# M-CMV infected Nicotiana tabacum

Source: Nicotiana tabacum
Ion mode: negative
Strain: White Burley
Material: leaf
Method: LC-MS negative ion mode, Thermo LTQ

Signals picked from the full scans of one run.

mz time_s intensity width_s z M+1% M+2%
475.0 232 1.2e3 2 - - -
412.3 232 1.1e3 5 - - -
541.9 232 1.1e3 7 - - -
429.2 232 8.7e2 3 - - -
740.2 232 8.4e2 2 1 52 -
833.5 232 7.1e2 5 - - -
775.7 232 6.3e2 4 1 64 -
607.2 232 6.1e2 17 - - -
580.9 232 5.9e2 3 - - -
288.1 232 1.8e3 2 1 19 -
228.3 232 1.6e3 5 - - -
510.7 232 1.4e3 4 - - -
236.9 232 1.2e3 13 - - -
489.0 232 1.1e3 2 - - -
595.5 232 8.1e2 5 - - -
514.5 232 7.9e2 8 - - -
818.4 232 6.7e2 5 - - -
596.6 232 6.0e2 12 - - -
731.4 232 5.8e2 10 - - -
453.3 233 2.7e3 2 1 39 24
542.5 233 2.7e3 6 - - -
472.3 233 2.4e3 2 1 35 -
650.1 233 2.1e3 2 1 49 -
595.0 233 1.2e3 6 - - -
220.3 233 1.2e3 7 - - -
588.1 233 9.2e2 4 - - -
486.7 233 7.8e2 4 - - -
564.9 233 3.6e3 3 - - -
542.7 233 3.1e3 8 1 34 -
537.5 233 1.3e3 2 - - -
471.3 233 1.1e3 8 - - -
315.0 233 1.1e3 5 - - -
849.4 233 9.0e2 4 - - -
609.1 233 7.2e2 2 - - -
843.3 233 6.7e2 2 - - -
661.7 233 6.3e2 4 - - -
146.0 234 4.7e3 111 - - -
543.3 234 1.7e3 3 - - -
827.4 234 1.2e3 3 1 66 -
485.3 234 9.4e2 4 - - -
